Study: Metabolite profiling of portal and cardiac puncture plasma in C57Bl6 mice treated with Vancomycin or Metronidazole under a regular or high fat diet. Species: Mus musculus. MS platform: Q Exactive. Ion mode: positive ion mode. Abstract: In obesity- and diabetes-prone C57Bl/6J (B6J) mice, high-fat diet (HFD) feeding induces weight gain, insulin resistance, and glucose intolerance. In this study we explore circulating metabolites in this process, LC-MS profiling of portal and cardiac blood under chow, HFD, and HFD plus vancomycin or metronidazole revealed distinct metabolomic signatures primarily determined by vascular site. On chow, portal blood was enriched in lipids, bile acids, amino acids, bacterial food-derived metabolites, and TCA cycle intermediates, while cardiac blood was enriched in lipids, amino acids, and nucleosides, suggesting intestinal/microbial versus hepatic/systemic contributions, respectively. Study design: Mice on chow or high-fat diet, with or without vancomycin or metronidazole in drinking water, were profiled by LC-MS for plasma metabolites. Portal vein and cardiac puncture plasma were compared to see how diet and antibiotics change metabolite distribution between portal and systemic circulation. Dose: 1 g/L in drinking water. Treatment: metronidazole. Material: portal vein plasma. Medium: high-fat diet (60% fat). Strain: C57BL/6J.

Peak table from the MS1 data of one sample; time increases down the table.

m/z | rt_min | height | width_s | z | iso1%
159.091 | 6.66 | 6.1e5 | 3 | - | -
87.060 | 6.66 | 2.3e6 | 3 | - | -
195.638 | 6.66 | 4.4e5 | 3 | - | -
797.616 | 6.66 | 3.8e5 | 4 | - | -
792.545 | 6.66 | 2.6e5 | 3 | 1 | 76
249.059 | 6.66 | 1.9e5 | 3 | - | -
428.371 | 6.66 | 9.4e5 | 3 | 1 | 28
234.068 | 6.66 | 4.3e5 | 3 | - | -
778.531 | 6.66 | 2.9e5 | 3 | 1 | 46
195.889 | 6.66 | 1.6e5 | 3 | - | -
87.396 | 6.67 | 2.3e6 | 1 | - | -
768.546 | 6.67 | 4.9e5 | 3 | 1 | 58
799.596 | 6.67 | 1.7e5 | 3 | - | -
196.141 | 6.67 | 1.7e5 | 1 | - | -
426.355 | 6.68 | 2.0e6 | 3 | 1 | 27
742.569 | 6.68 | 7.5e5 | 2 | 1 | 39
770.595 | 6.68 | 5.1e5 | 6 | - | -
87.619 | 6.68 | 5.0e5 | 1 | - | -
798.589 | 6.69 | 5.2e5 | 5 | - | -
755.534 | 6.69 | 2.0e5 | 2 | - | -
87.174 | 6.69 | 1.6e6 | 3 | - | -
87.172 | 6.69 | 1.0e6 | 2 | - | -
301.119 | 6.69 | 3.7e5 | 3 | - | -
87.733 | 6.69 | 2.0e5 | 1 | - | -
87.620 | 6.70 | 5.2e5 | 1 | - | -
84.282 | 6.70 | 1.2e6 | 1 | - | -
787.520 | 6.70 | 6.3e5 | 3 | - | -
196.646 | 6.70 | 6.1e5 | 3 | - | -
771.565 | 6.70 | 3.8e5 | 2 | - | -
754.530 | 6.70 | 3.0e5 | 3 | - | -
196.897 | 6.70 | 2.4e5 | 3 | - | -
159.927 | 6.70 | 1.6e5 | 4 | - | -
787.657 | 6.70 | 7.2e5 | 3 | - | -
87.622 | 6.70 | 5.5e5 | 3 | - | -
84.393 | 6.71 | 1.4e6 | 1 | - | -
84.506 | 6.71 | 9.2e5 | 6 | - | -
770.561 | 6.71 | 7.4e5 | 4 | - | -
193.095 | 6.71 | 1.6e5 | 1 | - | -
117.065 | 6.72 | 3.5e5 | 4 | - | -
209.091 | 6.72 | 3.1e5 | 3 | - | -
776.601 | 6.73 | 1.8e5 | 1 | - | -
759.623 | 6.74 | 6.4e5 | 5 | - | -
84.059 | 6.74 | 2.1e5 | 5 | - | -
84.730 | 6.74 | 1.6e5 | 3 | - | -
424.339 | 6.74 | 5.0e5 | 3 | - | -
178.133 | 6.74 | 2.2e5 | 1 | - | -
84.507 | 6.74 | 1.8e6 | 3 | - | -
84.617 | 6.74 | 4.5e5 | 5 | - | -
189.639 | 6.75 | 8.2e5 | 5 | 2 | 12
189.889 | 6.75 | 3.1e5 | 5 | - | -
87.622 | 6.75 | 1.7e5 | 2 | - | -
84.619 | 6.75 | 9.2e5 | 5 | - | -
159.928 | 6.75 | 2.0e5 | 3 | - | -
124.999 | 6.76 | 1.6e5 | 3 | - | -
759.453 | 6.76 | 1.6e5 | 2 | - | -
84.507 | 6.76 | 1.8e6 | 2 | - | -
184.072 | 6.76 | 1.4e6 | 12 | - | -
771.062 | 6.76 | 1.6e5 | 3 | 2 | 129
744.547 | 6.77 | 1.7e6 | 3 | 1 | 56
769.552 | 6.77 | 3.1e5 | 2 | 2 | 79
81.392 | 6.77 | 1.5e5 | 3 | - | -
400.339 | 6.77 | 2.1e6 | 3 | 1 | 28
270.216 | 6.77 | 2.6e5 | 3 | - | -
425.284 | 6.77 | 2.1e5 | 2 | - | -
84.731 | 6.77 | 1.5e5 | 2 | - | -
744.584 | 6.78 | 1.7e6 | 3 | 1 | 51
774.629 | 6.78 | 2.3e5 | 5 | 1 | 58
742.569 | 6.78 | 1.8e5 | 1 | - | -
746.562 | 6.78 | 1.1e6 | 4 | 1 | 45
730.532 | 6.78 | 2.3e6 | 3 | 1 | 37
81.616 | 6.78 | 8.5e5 | 1 | - | -
748.576 | 6.78 | 4.7e5 | 3 | - | -
781.046 | 6.78 | 2.9e5 | 2 | - | -
81.393 | 6.78 | 2.0e5 | 2 | - | -
776.607 | 6.78 | 1.7e5 | 2 | - | -
84.507 | 6.79 | 1.1e6 | 2 | - | -
718.568 | 6.79 | 5.6e5 | 4 | 1 | 47
398.324 | 6.79 | 5.0e5 | 3 | 1 | 32
309.178 | 6.79 | 3.4e5 | 7 | - | -
166.085 | 6.79 | 1.6e6 | 1 | - | -
81.617 | 6.80 | 9.2e5 | 2 | - | -
564.355 | 6.80 | 6.4e5 | 4 | 1 | 26
81.615 | 6.80 | 5.9e5 | 3 | - | -
720.547 | 6.80 | 5.4e5 | 2 | 1 | 54
774.556 | 6.80 | 3.9e5 | 3 | 1 | 46
81.728 | 6.80 | 3.8e5 | 3 | - | -
749.580 | 6.80 | 2.6e5 | 3 | - | -
81.727 | 6.80 | 2.1e5 | 3 | - | -
768.543 | 6.80 | 1.9e5 | 3 | - | -
704.516 | 6.80 | 1.5e5 | 3 | 1 | 70
648.375 | 6.81 | 1.2e6 | 4 | 1 | 31
101.070 | 6.81 | 5.5e5 | 3 | - | -
88.075 | 6.81 | 3.5e5 | 3 | - | -
167.089 | 6.82 | 2.5e6 | 1 | - | -
706.532 | 6.82 | 1.6e6 | 3 | 1 | 44
720.583 | 6.82 | 1.3e6 | 4 | 1 | 45
769.045 | 6.82 | 1.5e5 | 3 | - | -
204.044 | 6.82 | 2.4e5 | 5 | - | -
128.130 | 6.82 | 1.5e6 | 1 | - | -
272.206 | 6.82 | 4.8e5 | 3 | - | -
301.282 | 6.82 | 4.1e5 | 4 | 1 | 20
371.324 | 6.82 | 3.1e5 | 3 | 1 | 29
347.140 | 6.83 | 6.8e5 | 3 | - | -
193.096 | 6.83 | 5.1e5 | 3 | 1 | 12
213.062 | 6.83 | 3.7e5 | 3 | 1 | 14
393.306 | 6.83 | 2.2e5 | 3 | - | -
653.330 | 6.83 | 2.2e5 | 4 | 1 | 33
250.178 | 6.83 | 1.7e5 | 4 | - | -
191.080 | 6.83 | 5.5e5 | 3 | 1 | 14
369.121 | 6.83 | 2.4e5 | 3 | - | -
176.070 | 6.83 | 2.0e5 | 3 | - | -
252.180 | 6.83 | 1.9e5 | 3 | - | -
175.139 | 6.84 | 2.1e6 | 1 | - | -
102.127 | 6.84 | 1.2e6 | 4 | - | -
144.981 | 6.84 | 7.7e5 | 5 | 1 | 7
427.300 | 6.84 | 2.2e5 | 12 | 1 | 29
157.109 | 6.84 | 1.6e5 | 1 | - | -
221.091 | 6.85 | 7.9e5 | 3 | 1 | 14
149.059 | 6.85 | 6.0e5 | 3 | 1 | 12
131.048 | 6.85 | 4.0e5 | 3 | 1 | 15
167.083 | 6.85 | 2.6e5 | 3 | - | -
190.085 | 6.85 | 2.4e5 | 3 | 1 | 21
243.072 | 6.85 | 2.1e5 | 3 | - | -
776.572 | 6.86 | 2.5e5 | 4 | 1 | 57
118.064 | 6.86 | 2.2e5 | 12 | - | -
188.067 | 6.86 | 1.9e5 | 3 | - | -
114.066 | 6.86 | 1.6e5 | 10 | - | -
210.049 | 6.86 | 1.9e6 | 3 | 1 | 11
127.124 | 6.86 | 9.8e5 | 4 | - | -
172.123 | 6.86 | 2.2e5 | 3 | - | -
218.099 | 6.87 | 1.1e6 | 3 | - | -
370.292 | 6.87 | 5.0e5 | 3 | 1 | 25
157.109 | 6.87 | 1.7e5 | 2 | - | -
372.308 | 6.88 | 5.5e5 | 3 | 1 | 24
88.112 | 6.88 | 3.2e5 | 4 | - | -
130.158 | 6.88 | 4.9e5 | 5 | 1 | 11
151.096 | 6.88 | 3.2e5 | 11 | - | -
171.148 | 6.89 | 1.0e6 | 2 | - | -
128.081 | 6.89 | 4.1e5 | 1 | - | -
130.097 | 6.90 | 8.5e5 | 2 | 1 | 6
102.127 | 6.90 | 1.7e6 | 11 | - | -
101.070 | 6.90 | 9.0e5 | 6 | - | -
171.184 | 6.90 | 5.4e5 | 36 | 1 | 11
145.169 | 6.90 | 2.8e5 | 10 | 1 | 13
143.153 | 6.91 | 4.7e5 | 11 | 1 | 7
167.153 | 6.91 | 3.7e5 | 32 | - | -
83.060 | 6.91 | 3.3e5 | 10 | - | -
139.122 | 6.91 | 2.5e5 | 10 | - | -
130.086 | 6.91 | 1.8e5 | 5 | - | -
132.101 | 6.91 | 2.2e5 | 7 | 1 | 6
226.950 | 6.92 | 3.4e5 | 5 | - | -
240.179 | 6.92 | 1.8e5 | 10 | - | -
128.081 | 6.92 | 1.2e6 | 3 | 1 | 6
286.221 | 6.92 | 4.7e5 | 3 | 1 | 15
173.077 | 6.92 | 4.0e5 | 5 | 1 | 8
124.086 | 6.92 | 3.4e5 | 11 | 1 | 7
100.111 | 6.92 | 2.2e5 | 11 | - | -
158.963 | 6.92 | 1.7e5 | 5 | - | -
72.080 | 6.93 | 5.1e5 | 1 | - | -
146.164 | 6.93 | 2.3e5 | 12 | - | -
158.153 | 6.94 | 3.5e5 | 3 | 1 | 8
155.010 | 6.95 | 4.4e5 | 3 | - | -
123.043 | 6.95 | 2.3e5 | 2 | - | -
347.296 | 6.95 | 6.9e5 | 3 | 1 | 18
193.120 | 6.95 | 6.2e5 | 2 | - | -
126.054 | 6.95 | 1.8e5 | 10 | - | -
140.999 | 6.96 | 2.8e5 | 13 | - | -
227.047 | 6.96 | 1.5e5 | 3 | - | -
73.084 | 6.96 | 3.6e5 | 3 | - | -
274.095 | 6.96 | 2.6e5 | 2 | - | -
391.281 | 6.96 | 2.1e5 | 13 | - | -
261.129 | 6.96 | 2.8e5 | 7 | - | -
147.043 | 6.96 | 2.6e5 | 2 | - | -
226.043 | 6.97 | 1.6e6 | 4 | - | -
343.293 | 6.97 | 5.7e5 | 3 | 1 | 20
159.929 | 6.97 | 2.1e5 | 3 | - | -
123.043 | 6.97 | 5.6e5 | 3 | - | -
128.070 | 6.97 | 1.7e5 | 12 | - | -
187.021 | 6.98 | 2.1e5 | 17 | - | -
639.726 | 6.98 | 2.0e5 | 4 | - | -
294.030 | 6.98 | 1.7e5 | 6 | - | -
150.127 | 6.98 | 2.1e6 | 3 | 1 | 10
154.122 | 6.98 | 6.0e5 | 3 | - | -
608.381 | 6.98 | 4.9e5 | 4 | 1 | 42
613.334 | 6.98 | 3.1e5 | 3 | - | -
119.048 | 6.98 | 2.4e5 | 1 | - | -
159.931 | 6.98 | 2.2e5 | 3 | - | -
194.127 | 6.99 | 7.2e5 | 4 | - | -
137.078 | 6.99 | 3.4e5 | 3 | - | -
396.184 | 6.99 | 3.0e5 | 2 | - | -
698.357 | 6.99 | 2.9e5 | 3 | - | -
429.098 | 6.99 | 2.2e5 | 1 | - | -
234.156 | 7.00 | 1.6e6 | 5 | 1 | 14
209.104 | 7.00 | 3.1e5 | 4 | - | -
355.217 | 7.00 | 5.1e5 | 4 | 2 | 51
693.403 | 7.00 | 3.7e5 | 4 | - | -
362.017 | 7.00 | 2.2e5 | 3 | - | -
347.206 | 7.00 | 1.8e5 | 1 | - | -
697.355 | 7.00 | 6.9e5 | 3 | - | -
185.164 | 7.01 | 8.2e5 | 3 | - | -
